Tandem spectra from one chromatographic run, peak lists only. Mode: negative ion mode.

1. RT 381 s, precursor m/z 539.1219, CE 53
96.9612, 41 / 107.0513, 89 /
119.0516, 62 / 121.0308, 48 /
130.0436, 28 / 131.0515, 27 /
143.0515, 25 / 253.1236, 70 /
297.1143, 100 / 539.1224, 50

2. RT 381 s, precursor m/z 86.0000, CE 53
50.9998, 13 / 86.0002, 100

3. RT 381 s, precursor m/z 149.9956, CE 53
51.2717, 72 / 52.7055, 83 /
84.9976, 93 / 86.7066, 100 /
87.8214, 77 / 91.0374, 82 /
103.0886, 86

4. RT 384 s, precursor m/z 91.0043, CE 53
52.5190, 93 / 60.5011, 91 /
63.1633, 100

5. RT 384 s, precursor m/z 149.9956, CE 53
89.1153, 28 / 91.9915, 50 /
106.0056, 59 / 119.0197, 33 /
149.9957, 100

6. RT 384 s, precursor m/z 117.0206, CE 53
67.0710, 7 / 73.0297, 100 /
91.1139, 6 / 103.8538, 6 /
117.0208, 27

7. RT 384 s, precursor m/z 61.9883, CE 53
61.9884, 100

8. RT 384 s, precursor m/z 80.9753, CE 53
50.4827, 81 / 50.6925, 87 /
58.2579, 93 / 74.2589, 100 /
77.8387, 94

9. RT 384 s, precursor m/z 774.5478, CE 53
70.8861, 8 / 78.9594, 100 /
189.0210, 8 / 211.0714, 8 /
220.7525, 8 / 224.9123, 8 /
252.1384, 9 / 375.4136, 11 /
726.6547, 9 / 774.5472, 27

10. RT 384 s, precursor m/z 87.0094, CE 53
51.1688, 83 / 55.1980, 84 /
60.1754, 84 / 61.0143, 86 /
70.3899, 100

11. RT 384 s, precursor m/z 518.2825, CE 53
79.9578, 14 / 81.9537, 70 /
82.9622, 7 / 83.9529, 6 /
83.9580, 13 / 91.9885, 30 /
91.9948, 15 / 413.8607, 7 /
518.2879, 100

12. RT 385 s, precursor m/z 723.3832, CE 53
59.0138, 54 / 66.8839, 28 /
71.0139, 37 / 74.9671, 30 /
79.9586, 32 / 91.9876, 73 /
91.9937, 100 / 195.1316, 37 /
293.2572, 40 / 677.3812, 74

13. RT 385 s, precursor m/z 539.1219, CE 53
59.9278, 35 / 91.9883, 100 /
91.9943, 62 / 102.0629, 34 /
107.0514, 44 / 119.0409, 40 /
214.7849, 36 / 215.9372, 44 /
254.1280, 57 / 298.1173, 53

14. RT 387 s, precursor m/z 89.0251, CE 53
71.0143, 4 / 73.0518, 2 /
87.0094, 4 / 89.0252, 100

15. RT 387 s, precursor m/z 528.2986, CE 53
79.9577, 100 / 80.9659, 5 /
91.0850, 4 / 91.9876, 12 /
91.9942, 14 / 105.0538, 4 /
106.9822, 8 / 162.0231, 4 /
200.0644, 4 / 528.3016, 73

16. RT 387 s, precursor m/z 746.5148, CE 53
78.9594, 100 / 91.9913, 10 /
101.9438, 8 / 265.2612, 8 /
274.1133, 9 / 295.8090, 7 /
449.3171, 8 / 598.1594, 8 /
717.5046, 9 / 746.5174, 34

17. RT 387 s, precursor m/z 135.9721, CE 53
52.2360, 12 / 57.6682, 13 /
60.1992, 12 / 73.6081, 14 /
80.9657, 23 / 91.9899, 100 /
135.9726, 73

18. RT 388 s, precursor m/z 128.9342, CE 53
59.0140, 17 / 84.9438, 45 /
91.9872, 25 / 91.9933, 100

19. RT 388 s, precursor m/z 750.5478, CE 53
60.0812, 12 / 61.9980, 12 /
78.9594, 100 / 81.9295, 13 /
91.9924, 96 / 112.8786, 17 /
123.0775, 15 / 306.0980, 17 /
317.2875, 17 / 750.5510, 26

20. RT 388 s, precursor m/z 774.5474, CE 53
55.9669, 19 / 57.0522, 20 /
78.9595, 100 / 91.9933, 75 /
340.0468, 25

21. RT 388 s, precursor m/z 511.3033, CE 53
77.9563, 10 / 78.9595, 100 /
91.9927, 47 / 143.0108, 12 /
152.9965, 14 / 262.7097, 12 /
283.2640, 32 / 462.7366, 14 /
511.3068, 24

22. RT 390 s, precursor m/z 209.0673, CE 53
77.8512, 100 / 80.2158, 79 /
89.2681, 99 / 107.5709, 83 /
154.5507, 88

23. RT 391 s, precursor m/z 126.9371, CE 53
68.0105, 23 / 71.0147, 19 /
82.9469, 100 / 91.9921, 99 /
96.9766, 28

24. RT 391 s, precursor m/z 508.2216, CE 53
78.9595, 9 / 79.9578, 100 /
80.9657, 10 / 91.9878, 4 /
93.9739, 7 / 106.9822, 5 /
192.0353, 6 / 328.1597, 10 /
330.1752, 7 / 508.2204, 11

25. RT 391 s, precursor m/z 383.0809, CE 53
69.9442, 22 / 78.9755, 21 /
79.9578, 80 / 91.9931, 36 /
122.0387, 37 / 125.9219, 20 /
131.9860, 22 / 204.0160, 23 /
303.1246, 100 / 383.0815, 53

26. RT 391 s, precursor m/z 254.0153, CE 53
61.9883, 100 / 91.9930, 10 /
107.1003, 7 / 239.8040, 7

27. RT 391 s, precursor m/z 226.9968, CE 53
68.8870, 21 / 91.9923, 100 /
112.9896, 23 / 161.1740, 23 /
172.0224, 24

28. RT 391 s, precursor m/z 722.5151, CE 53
78.9594, 100 / 91.9930, 54 /
95.9154, 10 / 124.1523, 11 /
170.9281, 9 / 354.0585, 11 /
394.6947, 14 / 396.7141, 12 /
409.7718, 11 / 722.5150, 39

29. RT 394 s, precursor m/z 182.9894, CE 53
68.9958, 100 / 112.9870, 24

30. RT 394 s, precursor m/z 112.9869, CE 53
68.9958, 100 / 112.9871, 4

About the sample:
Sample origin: Mus musculus
Mass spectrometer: Thermo Q Exactive Orbitrap
Sample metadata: time: 4 h after injection; material: duodenum intestinal content; treatment: vehicle (saline); sample source: Intestinal content; treatment group: Vehicle; chromatography: HILIC; Merck SeQuant ZIC-HILIC (150 x 2.1 mm, 5 µm)
Dataset: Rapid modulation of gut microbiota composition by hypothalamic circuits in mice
